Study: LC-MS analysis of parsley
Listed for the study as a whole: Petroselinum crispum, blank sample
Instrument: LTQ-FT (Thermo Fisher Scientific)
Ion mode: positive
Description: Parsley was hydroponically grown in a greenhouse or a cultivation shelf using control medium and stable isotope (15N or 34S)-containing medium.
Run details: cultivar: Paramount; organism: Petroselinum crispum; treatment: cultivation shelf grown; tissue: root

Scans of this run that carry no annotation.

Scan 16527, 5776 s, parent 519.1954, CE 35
intense (above 30% of base peak): 371.2516 | faint (below 10%): 501.4373, 500.2659, 372.3785, 271.1609, 461.4587, 459.3323, 431.3651, 487.1650, 289.1918, 353.2741, 483.4332, 389.3294, 281.0747, 375.0572

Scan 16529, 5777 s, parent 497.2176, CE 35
intense (above 30% of base peak): 148.9194, 478.4664, 479.3963, 248.9896, 348.9797, 330.9813, 184.1397, 451.3645 | moderate (10-30%): 439.3862, 166.9868, 437.4126, 465.4614, 409.2584, 325.1623, 296.3539, 350.3929, 381.2824, 230.7908, 367.3369, 295.1277, 293.2680, 253.1630, 423.3151, 366.2268 | faint (below 10%): 355.2726, 283.0021, 397.3748, 393.0379, 433.2157, 452.9412, 481.4918, 435.1116, 379.2545, 466.3489, 467.5215, 420.4611

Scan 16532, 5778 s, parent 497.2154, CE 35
intense (above 30% of base peak): 478.4808, 148.9463, 249.0112, 479.4563, 349.2036 | moderate (10-30%): 331.1798, 184.1993, 465.3969, 455.3260, 451.4430, 166.9216, 325.2133, 409.3178, 251.0558, 367.3002, 311.2838, 453.1799, 423.4422, 353.3463 | faint (below 10%): 237.2234, 283.2145, 391.0711, 296.2754, 307.2800, 179.1934, 435.3468, 215.1361, 295.0819, 241.2209, 467.4868, 383.2480, 231.2794, 225.2618, 341.3551, 424.3593, 323.3217

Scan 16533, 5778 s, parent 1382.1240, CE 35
intense (above 30% of base peak): 1293.3722, 963.3005, 944.6080, 987.8864, 839.4881, 1119.6411, 1264.7286, 1125.8826, 662.1432, 1283.2039, 1364.1892, 1069.4844 | moderate (10-30%): 1315.4878, 1019.3251, 1143.2058, 1276.1514

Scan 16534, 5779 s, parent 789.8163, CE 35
intense (above 30% of base peak): 771.5670, 743.6696 | moderate (10-30%): 772.4659, 563.5826, 629.7012, 731.4715, 729.7642, 549.1214, 535.6370, 757.4730, 611.5540, 753.6458, 577.6915, 575.5609 | faint (below 10%): 745.4503, 613.2464, 533.3594, 447.4293, 685.6271, 573.2736, 727.8551, 643.7172, 507.3729, 691.1664, 353.1128, 773.5273, 497.5165, 417.3030, 675.6391, 261.0569, 677.7859, 658.3775, 610.4755, 565.4844, 505.5535, 715.5074

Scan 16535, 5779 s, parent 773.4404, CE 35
intense (above 30% of base peak): 755.5290, 729.6163, 756.6236, 595.5394, 563.4952, 711.4751, 629.5892 | moderate (10-30%): 712.6188, 628.4298, 754.5262, 701.4165, 646.4839, 757.6594, 577.5201, 522.6187, 561.4639, 627.4886, 532.9211, 594.8008, 644.5753, 714.9780, 687.9238, 603.4006, 694.6688, 575.6149, 713.7824, 578.7840, 450.5164, 599.4822, 686.6625, 492.4089 | faint (below 10%): 493.3325, 684.7552, 533.6398, 626.4768, 643.1938

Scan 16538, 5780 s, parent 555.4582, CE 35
intense (above 30% of base peak): 273.2709, 537.4152, 303.3014 | moderate (10-30%): 291.2321, 509.4470, 538.2787, 457.5082, 495.4245, 497.2442, 205.1537, 536.5298, 523.3139, 519.4537 | faint (below 10%): 341.2579, 527.2541, 353.3431, 485.5585, 201.1915, 467.4490, 253.1894, 267.1848, 419.4341, 481.4254, 221.2068, 425.4092, 187.0772, 247.1955, 389.1899, 512.4587, 493.5469, 546.4947, 351.2637, 295.2212, 484.3419, 293.1833, 383.3562

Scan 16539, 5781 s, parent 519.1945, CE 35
intense (above 30% of base peak): 371.2580 | faint (below 10%): 501.3881, 500.4457, 372.3928, 487.2567, 271.1354, 431.2821, 461.5555, 289.2542, 473.4874, 432.8129, 459.4554, 433.8727, 482.4513, 419.4166, 483.3486, 430.1111, 321.1971, 475.4986, 445.4590, 375.2994, 460.4968

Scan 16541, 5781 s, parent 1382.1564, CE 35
intense (above 30% of base peak): 1208.0876, 1037.0791, 973.1776, 1137.5093, 1363.1816, 911.6925, 936.0189, 1125.5569, 1271.2325 | moderate (10-30%): 785.9728, 1295.4709, 550.3300, 1031.6632, 1363.8376

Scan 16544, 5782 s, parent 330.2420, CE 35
intense (above 30% of base peak): 149.0500, 178.0784, 288.1926, 312.2825, 147.9465, 162.0474, 311.3546, 176.1482, 177.1430, 246.1682, 230.1667 | moderate (10-30%): 302.3183, 133.9745, 202.0914, 190.0526, 164.0920, 188.0219, 204.0525, 218.2287, 232.1493 | faint (below 10%): 270.3334, 216.0986, 174.1176, 245.1450, 175.1845, 231.1536, 163.1443, 105.9819, 286.2561, 274.2734, 313.1843, 144.1799, 214.2167, 121.9982, 272.1869, 189.1429

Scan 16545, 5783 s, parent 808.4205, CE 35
intense (above 30% of base peak): 790.6221, 789.8705, 558.5523, 715.4154, 733.4738, 612.4924, 687.6239, 500.5821 | moderate (10-30%): 560.7186, 746.5261, 568.3351, 501.6518, 566.8370, 661.3882, 749.6006, 652.5333, 772.4583, 762.6334, 669.3087, 761.7509, 646.6013, 517.4919, 586.5363, 613.5842, 594.4002, 630.5564, 514.6096, 643.0602, 671.5276, 540.6370, 450.1940, 579.4965, 429.5142, 548.4405 | faint (below 10%): 735.6293, 744.7072

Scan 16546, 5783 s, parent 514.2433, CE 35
intense (above 30% of base peak): 497.2903, 496.5427, 495.4542 | moderate (10-30%): 454.3793, 453.2585, 325.3558, 386.6544, 468.4106, 309.3248, 455.2562 | faint (below 10%): 384.3179, 471.4108, 399.2770, 440.2063, 482.3951, 369.2629, 439.4766, 472.5094, 483.3602, 407.4167, 375.3200, 352.2792, 366.9367, 430.2397, 456.3028, 311.2526, 383.3384, 255.2318, 464.2517, 470.4511, 395.4124, 505.1032, 477.4568, 465.4175, 327.3463, 473.1164

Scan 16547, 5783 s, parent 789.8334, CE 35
intense (above 30% of base peak): 771.6603, 772.4943, 417.3248 | moderate (10-30%): 745.2215, 629.4991, 757.5171, 563.4820, 535.5748, 619.5871, 643.6312, 657.4161, 565.2590, 729.7130, 715.3178, 254.9402 | faint (below 10%): 588.8322, 584.6999, 599.4705, 727.3497, 547.3624, 682.4871, 705.8822, 693.6527, 700.5928, 739.7481, 561.6082, 430.3577, 611.6381, 732.2564, 645.5526, 557.4159, 487.3806, 391.2299, 508.4365, 575.7048, 687.8078

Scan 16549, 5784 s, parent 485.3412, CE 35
intense (above 30% of base peak): 467.4294, 359.3027, 457.4673, 387.3431 | moderate (10-30%): 453.2492, 357.4059, 275.0201, 425.3026, 439.5051, 287.1112, 373.3060, 343.2788, 429.3801, 386.2841, 443.5024, 355.1674, 361.1604, 259.2462, 427.3791, 217.1574, 243.1976, 345.3286, 369.3539, 331.3654, 291.2737, 233.1270, 317.3250, 297.2261, 341.3126, 251.1280 | faint (below 10%): 371.3832, 245.1611, 325.2679, 441.4045, 415.3938, 347.4077

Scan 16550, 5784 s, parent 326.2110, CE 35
intense (above 30% of base peak): 309.2769, 198.0978 | moderate (10-30%): 284.3243, 227.1145, 199.1658, 283.2544 | faint (below 10%): 249.3139, 213.1114, 240.2056, 285.3117, 298.3529, 299.3747, 128.9947, 291.2573, 226.1945, 143.1235, 267.2610, 228.1978, 241.2881, 185.1354, 281.2905, 266.1624, 108.9576, 182.2084, 155.0435, 200.1064, 210.1212, 184.1289, 269.2947, 111.0459, 168.9824, 255.1984, 242.1306, 141.1581, 254.2853, 211.1354

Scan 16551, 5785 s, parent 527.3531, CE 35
intense (above 30% of base peak): 467.4482, 485.4986, 509.4323 | moderate (10-30%): 508.6006, 498.4260, 484.7349, 471.5389, 398.4172, 399.3844, 495.4321, 499.4359, 397.3088, 470.4404, 469.4084, 400.3727, 357.3315, 325.1666 | faint (below 10%): 510.3375, 429.4242, 261.1000, 339.1970, 281.2851, 383.3781, 359.2603, 400.9912, 273.1580, 481.6942, 494.5714, 425.3369, 347.2039, 341.3844, 384.4212, 439.5314, 283.2978, 428.3984, 437.3338

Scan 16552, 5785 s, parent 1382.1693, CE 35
intense (above 30% of base peak): 897.8938, 1093.9950, 1351.4211, 1350.2349, 1293.5461, 608.6083, 1015.0171, 1207.2827 | moderate (10-30%): 858.1560, 749.6572, 1115.8650, 727.3268, 829.0145, 1363.7194, 977.4402

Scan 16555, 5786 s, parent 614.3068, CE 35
intense (above 30% of base peak): 596.5041, 595.4345, 567.5865, 578.4553, 597.4545 | moderate (10-30%): 569.3660, 568.4565, 582.6411, 555.3630, 585.5762, 511.2617, 586.2156, 497.2953, 493.4906, 570.4672, 295.3015, 453.4410, 311.3193, 553.5336, 556.3834, 581.4199, 529.3517, 409.7666, 525.5569, 371.4583, 545.8292, 425.2378, 325.2416, 335.4050, 509.4124, 441.2253, 423.3201, 495.5311, 395.3500, 206.9702, 539.5042

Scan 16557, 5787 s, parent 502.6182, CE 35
intense (above 30% of base peak): 484.3911, 485.4431 | moderate (10-30%): 474.5611, 467.4084, 444.4064, 471.2777, 428.2270, 403.4845, 445.3001 | faint (below 10%): 457.4895, 492.9499, 372.2323, 461.5104, 229.2095, 475.5749, 419.4812, 308.3846, 443.4777, 359.2707, 279.3127, 466.1194, 446.4473, 349.0904, 442.4827, 271.2301, 400.8558, 439.4659, 311.3498, 373.1235, 245.2149, 453.3448, 375.1953, 460.4478, 434.9870, 268.3040, 410.7442

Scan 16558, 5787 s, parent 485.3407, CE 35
intense (above 30% of base peak): 467.4030, 457.4824, 359.3325 | moderate (10-30%): 387.4266, 453.2727, 373.3960, 401.3815, 357.3665, 466.4250, 358.4100, 386.3693, 369.3978, 439.5102, 343.3994, 217.2543, 345.2862, 341.3812, 383.3494, 425.3357, 331.2463, 259.1320, 329.2973, 243.1797, 317.2268, 233.1418, 230.9201, 327.2679, 247.1970 | faint (below 10%): 271.0939, 315.2197, 355.4373, 347.2976, 443.4901, 257.2197, 397.2644, 229.1935

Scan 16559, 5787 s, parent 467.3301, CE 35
intense (above 30% of base peak): 449.4503, 369.3088, 439.4594, 383.4211, 341.2403, 368.3636 | moderate (10-30%): 355.3414, 339.3225, 295.1596, 367.3506, 271.2612, 397.3792, 257.2108, 407.3036, 409.3680, 425.5150, 299.2156, 243.2890, 283.1605, 329.3036, 269.1891, 411.4089, 365.3127, 277.2502, 281.2220, 353.2493, 317.3452, 313.3120, 233.1478, 205.1165, 241.1438, 431.4072, 293.2852, 259.2338, 421.2978, 285.2206

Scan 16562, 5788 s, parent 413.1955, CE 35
intense (above 30% of base peak): 245.1978, 181.1069, 219.1317, 207.1430 | moderate (10-30%): 395.2936, 382.3629, 394.2930, 195.1187, 166.0103, 214.1625, 398.2895 | faint (below 10%): 381.3398, 221.0517, 231.2508, 385.4156, 371.3726, 325.3173, 176.1375, 353.3064, 286.2705, 164.9485, 369.3786, 377.2920, 368.0467, 229.0057, 340.0778, 397.4127, 204.0908, 350.3163, 339.2935, 192.1864, 328.3086, 257.1774, 301.2677, 148.0944, 295.2521

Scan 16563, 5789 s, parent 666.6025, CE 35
intense (above 30% of base peak): 649.3907 | moderate (10-30%): 650.4538, 565.2760, 621.6572, 639.4985, 609.6470, 579.4703, 607.4301, 385.2404, 568.7894, 403.0001, 598.3731, 519.5319, 622.4284 | faint (below 10%): 481.3810, 207.0242, 611.5131, 644.2874, 632.1759, 571.5692, 399.2565, 623.6959, 563.6367, 433.3522, 379.7527, 553.9615, 288.3307, 509.6002, 437.2496, 425.4101, 439.0873, 335.2024, 407.2033, 484.7665, 596.1587, 389.2749

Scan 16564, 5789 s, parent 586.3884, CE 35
intense (above 30% of base peak): 568.5562, 526.5426, 567.5133 | moderate (10-30%): 558.5416, 544.3814, 540.4914, 550.5612, 525.4624, 527.6966, 400.4691, 557.5920 | faint (below 10%): 256.2154, 576.6598, 439.4164, 539.2574, 569.4207, 457.7160, 497.1757, 515.5021, 508.1959, 545.3324, 458.4427, 459.4803, 398.2884, 274.2328, 554.5998, 467.4370, 334.2075, 237.2570, 372.4265, 485.4796, 486.6870, 483.4486, 251.2830, 221.0684, 391.4793

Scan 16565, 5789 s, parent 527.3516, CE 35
intense (above 30% of base peak): 467.3920, 485.3190, 509.4918 | moderate (10-30%): 508.5410, 499.5266, 471.4988, 498.5602, 398.3845, 470.4379, 359.3346, 383.4581, 399.3558, 369.3297, 400.4598 | faint (below 10%): 382.4245, 397.2144, 449.4951, 339.2797, 427.3985, 510.8464, 468.3467, 481.4766, 429.3218, 439.4523, 357.3358, 342.2729, 353.2309, 441.1131, 347.3575, 412.4401, 469.4119, 401.4246, 341.3060, 413.3801, 313.2382, 387.4288

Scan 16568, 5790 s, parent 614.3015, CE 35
intense (above 30% of base peak): 596.6126, 595.5123, 567.5357 | moderate (10-30%): 554.4885, 597.3183, 381.1338, 568.4778, 569.5262, 546.5208, 369.2150, 553.4031, 485.3717, 578.1099, 483.3332, 500.5089, 570.7256, 521.3721, 583.5048, 509.4385, 291.2119, 383.3083, 325.2704, 467.4012, 585.6462, 409.4517 | faint (below 10%): 525.4229, 353.3239, 599.4780, 396.3372, 431.3698, 471.1360, 269.2469, 497.2968, 367.3797, 412.4897, 481.3505

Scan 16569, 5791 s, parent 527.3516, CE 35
intense (above 30% of base peak): 467.4685, 509.4517, 485.5074, 508.4941, 484.8616 | moderate (10-30%): 470.5197, 498.5914, 471.5523, 398.3364, 499.5912, 357.2932 | faint (below 10%): 399.3184, 439.5076, 355.4106, 383.3834, 400.4119, 369.4009, 411.3555, 231.0411, 373.3892, 272.9467, 480.5677, 429.3947, 341.1990, 384.3888, 481.5671, 328.1375, 415.4025, 397.3389, 412.4563, 427.4450, 469.5489, 243.1008, 425.4113, 428.4541, 300.1248

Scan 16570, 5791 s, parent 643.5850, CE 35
intense (above 30% of base peak): 625.4951, 624.7763 | moderate (10-30%): 626.5388, 583.5137, 408.8954, 271.2182, 615.7493, 599.3878, 585.4421, 391.3157, 265.1900, 611.5822, 541.3985, 628.4394, 467.2928, 515.4179, 277.2669, 497.3290, 587.0891, 539.3528, 555.3253, 523.6371, 582.3718, 272.2531 | faint (below 10%): 513.4130, 597.4717, 614.5930, 269.1959, 437.0923, 459.1733, 531.4891, 580.8367, 536.3417, 389.2717, 390.2419, 355.1019

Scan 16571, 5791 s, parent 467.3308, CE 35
intense (above 30% of base peak): 449.3531, 369.3188, 439.4644, 383.3648, 341.2727, 355.3137, 368.3772, 285.2238 | moderate (10-30%): 409.2969, 339.3221, 283.1183, 382.3155, 257.1338, 271.2800, 396.4542, 243.1824, 425.3576, 351.2584, 327.2917, 297.1558, 407.4590, 325.3926, 269.2370, 295.2736, 367.3404, 397.3504, 353.2831, 311.2626, 241.1194, 229.1764, 343.3846, 331.1768, 267.2012, 437.3800, 357.3741, 438.4702

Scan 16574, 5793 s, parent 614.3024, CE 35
intense (above 30% of base peak): 595.5187, 596.5266, 597.5121 | moderate (10-30%): 567.4738, 525.3990, 568.5130, 337.2236, 553.4316, 569.5162, 385.2516, 550.4440, 407.3496, 577.5092, 557.9671, 578.5903, 564.3298, 481.5162, 539.5836, 501.3925, 531.0079, 510.4529, 361.7084, 529.0563, 441.2666, 533.3649, 556.0239, 309.3748, 586.5178 | faint (below 10%): 554.3113, 266.8972, 572.2805, 521.8440, 375.1359, 483.3128, 253.1100, 490.5363

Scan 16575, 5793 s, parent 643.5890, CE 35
intense (above 30% of base peak): 625.4755, 585.2973, 626.4818 | moderate (10-30%): 613.2968, 583.2302, 634.1880, 600.9983, 597.0953, 557.6201, 599.5496, 624.5328, 331.2769, 607.6418, 628.4453, 409.9779, 611.2403, 501.2326, 408.9402, 270.3234, 568.8358, 579.4538, 371.3336 | faint (below 10%): 598.0811, 508.0906, 612.2440, 584.0428, 581.3582, 309.3617, 397.3170, 513.2731, 531.4489, 302.8280, 615.4993, 388.2792, 561.8568, 411.6569

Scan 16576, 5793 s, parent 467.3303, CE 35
intense (above 30% of base peak): 449.4023, 369.2979, 383.4242, 341.2756, 368.3349 | moderate (10-30%): 355.4163, 297.1232, 438.9065, 271.2266, 295.2788, 407.4154, 409.4607, 425.3327, 229.2630, 397.3693, 281.2512, 285.2575, 257.1149, 339.2378, 299.2858, 365.3556, 396.3896, 269.2300, 343.2739, 243.1941, 301.3469, 311.1442, 354.3552, 317.3132, 337.3920, 426.3591, 245.1834, 259.2191, 283.2573, 325.2695, 303.2761

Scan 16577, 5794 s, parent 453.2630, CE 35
intense (above 30% of base peak): 435.3770, 243.0745, 421.3477 | moderate (10-30%): 257.1033, 434.4682 | faint (below 10%): 263.2828, 354.2880, 420.4406, 395.3622, 393.3944, 311.2018, 403.3166, 417.0836, 368.3354, 187.0317, 215.2258, 409.4110, 225.0848, 381.3542, 343.3873, 279.1341, 425.3909, 253.1385, 331.3210, 237.2656, 353.3443, 173.1423, 255.2473, 235.1368, 407.3179, 267.3157, 313.2616, 201.0757, 424.3445, 135.0790, 297.2257

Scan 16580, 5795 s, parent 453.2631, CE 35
intense (above 30% of base peak): 435.2666, 243.1166 | moderate (10-30%): 421.4281, 257.1248 | faint (below 10%): 263.1466, 211.1952, 311.1769, 407.2816, 395.2478, 187.1693, 354.3902, 393.3709, 403.3457, 253.1795, 215.0014, 221.1409, 365.4260, 197.0684, 353.2626, 375.2310, 417.4776, 267.1743, 173.1644, 409.2794, 343.3120, 261.2076, 285.3171, 237.2537, 225.1754, 235.2692, 422.4233, 293.2546, 367.3634, 331.2556, 342.3324, 364.7568

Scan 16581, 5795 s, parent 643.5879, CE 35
intense (above 30% of base peak): 625.5372, 626.4571, 624.6313, 583.3707 | moderate (10-30%): 597.6700, 607.1204, 391.2876, 628.3819, 555.1838, 453.1705, 582.5270, 433.2359, 390.2933, 393.1841, 541.3137, 370.9866, 331.1673, 543.5669, 585.1652, 389.3911, 381.4270, 530.8375, 513.6863, 281.2899, 601.5823, 463.4232, 599.5850, 515.4744, 590.3436 | faint (below 10%): 473.5761, 511.2149, 598.8444, 372.2496, 545.4841, 297.2890, 419.4148

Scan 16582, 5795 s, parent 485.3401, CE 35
intense (above 30% of base peak): 467.4765, 468.4218, 359.3233, 457.5374, 387.4337, 454.3146, 373.3167 | moderate (10-30%): 441.2993, 443.1229, 388.3430, 440.3435, 458.5593, 358.6523, 386.4344, 257.2764, 360.3899, 343.2544, 345.2950, 303.1918, 315.2116, 369.4149, 357.2404, 429.4616, 319.3025, 331.3145, 374.3210, 271.1933, 347.2940, 401.4369, 430.4907, 233.2407, 259.2527, 444.3463, 370.3453, 273.1898, 258.2025

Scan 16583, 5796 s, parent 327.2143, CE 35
intense (above 30% of base peak): 309.3072, 198.0140, 284.2624 | moderate (10-30%): 283.2842, 227.1687, 199.1534, 285.2407, 213.1942 | faint (below 10%): 298.2728, 266.2053, 249.1853, 226.1630, 240.2213, 228.1768, 241.2729, 267.2141, 299.3722, 268.2427, 185.1709, 212.1147, 281.3026, 182.1154, 129.0920, 184.2287, 143.1339, 111.0703, 186.0208, 210.0450, 155.0850, 157.1380, 181.1922, 255.3168, 211.1809, 171.0622, 141.0306, 233.0878

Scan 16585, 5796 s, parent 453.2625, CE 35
intense (above 30% of base peak): 435.3648, 243.0930, 421.3238 | moderate (10-30%): 257.1783, 434.5113 | faint (below 10%): 263.2579, 420.4672, 417.4294, 407.3657, 211.1495, 403.3567, 237.1564, 311.2696, 135.0812, 225.1185, 281.2009, 215.0937, 187.1425, 395.4077, 393.3549, 197.1038, 365.3157, 375.3630, 255.1710, 313.2178, 406.4041, 425.3672, 354.2697, 253.1733, 267.1467, 368.4295, 381.3354, 285.2261, 173.0885, 353.3726, 409.4023

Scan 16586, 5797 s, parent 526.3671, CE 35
intense (above 30% of base peak): 508.4917 | moderate (10-30%): 509.4860, 470.5408, 494.3388, 398.4379, 400.4639, 484.5901, 399.4290, 507.5456, 467.4868 | faint (below 10%): 410.4749, 493.3055, 428.3676, 409.4311, 384.2883, 388.3233, 480.5303, 427.4104, 477.3361, 370.3693, 369.3196, 426.4937, 314.2053, 358.3542, 482.4424, 485.5843, 360.4066, 368.3674, 353.3196, 371.7560, 465.2209, 481.3558, 395.3668, 328.2411, 479.7550, 356.7928

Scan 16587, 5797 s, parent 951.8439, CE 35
intense (above 30% of base peak): 935.8731, 697.6375 | moderate (10-30%): 937.0218, 934.6695 | faint (below 10%): 701.6074, 431.2723, 698.6181, 433.1518, 908.8581, 907.6784, 447.2090, 894.5934, 924.4610, 334.6568, 685.2173, 338.2875, 415.3040, 833.5500, 825.8096, 881.5124, 683.3201, 532.5294, 826.9160, 382.1949, 772.8690, 909.8226, 676.9094, 893.5412, 353.3137, 748.7336, 792.6754, 510.8084, 670.6341, 448.2029, 710.4617
